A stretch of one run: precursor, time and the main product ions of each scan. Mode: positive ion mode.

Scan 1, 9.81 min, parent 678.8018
ions = {135.0076: 99, 226.9510: 96, 262.1002: 49, 270.9772: 100, 309.2846: 51, 336.7088: 55, 406.9500: 57, 474.9383: 60, 542.9280: 98, 566.3356: 54, 655.4487: 56, 676.1154: 48, 676.3535: 75, 677.0678: 51}

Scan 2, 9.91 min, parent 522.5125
ions = {184.8900: 84, 242.0000: 89, 245.1898: 80, 248.1401: 100, 254.9890: 79, 270.9807: 71, 271.9840: 82, 295.2336: 79, 430.9016: 79, 435.2416: 79, 455.0026: 71, 466.5143: 77, 479.1886: 70, 519.3139: 84}

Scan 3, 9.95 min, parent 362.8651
ions = {158.9659: 49, 159.0462: 6, 184.1343: 9, 199.1590: 15, 226.9528: 100, 228.9601: 12, 269.2287: 21, 303.1546: 12, 361.1128: 13, 361.1368: 15, 361.1770: 14, 361.3114: 17}

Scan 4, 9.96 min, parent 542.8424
ions = {135.0047: 47, 182.0932: 36, 200.9570: 47, 209.0374: 29, 270.9814: 100, 375.0917: 34, 404.9152: 57, 406.9550: 76, 407.9753: 29, 408.9567: 29, 458.9411: 63, 476.9384: 28, 539.0710: 31, 540.3282: 30}

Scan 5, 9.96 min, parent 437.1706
ions = {157.8413: 82, 185.8910: 74, 214.0153: 82, 252.8813: 86, 270.3008: 86, 284.9482: 76, 302.2198: 67, 320.8794: 78, 324.0419: 100, 325.2108: 51, 377.2105: 55, 434.2338: 100, 435.0511: 82, 435.2047: 51}

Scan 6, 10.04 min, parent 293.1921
ions = {90.9845: 9, 140.1143: 12, 142.1236: 10, 156.0768: 12, 158.9413: 10, 158.9677: 16, 160.1357: 100, 161.1416: 25, 162.1384: 7, 191.0493: 11, 226.9540: 26, 255.9483: 9, 277.2292: 12, 291.1467: 18}

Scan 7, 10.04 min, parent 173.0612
ions = {159.0743: 100}

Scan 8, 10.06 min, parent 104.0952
ions = {76.2121: 100}

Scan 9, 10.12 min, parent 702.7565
ions = {120.0109: 23, 158.9670: 29, 192.9435: 27, 226.9577: 79, 243.9933: 27, 281.0191: 27, 286.9513: 24, 294.9380: 28, 362.9282: 74, 430.9124: 100, 498.8977: 44, 568.4645: 25, 611.1611: 28, 663.4520: 23}

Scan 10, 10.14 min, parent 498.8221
ions = {89.0449: 14, 90.9791: 13, 219.0853: 13, 226.9538: 100, 271.3141: 18, 294.9399: 14, 362.9226: 27, 365.1057: 13, 430.9103: 25, 484.3104: 25, 495.5599: 26, 496.5779: 24, 496.8099: 13, 497.2625: 18}

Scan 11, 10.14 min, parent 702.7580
ions = {120.0090: 25, 226.9513: 26, 301.1982: 24, 362.9250: 96, 391.2585: 25, 430.9116: 100, 431.9453: 27, 496.8942: 24, 498.9051: 22, 561.8050: 23, 682.4348: 28, 698.9926: 36, 700.0137: 21, 701.0723: 21}

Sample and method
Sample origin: Homo sapiens
Mass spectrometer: maXis
Sample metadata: clinical group: healthy; material: skin swab; method: electrospray ionization (positive), C18 reverse phase, maXis Impact; extract: ethanol-water (1:1)
Data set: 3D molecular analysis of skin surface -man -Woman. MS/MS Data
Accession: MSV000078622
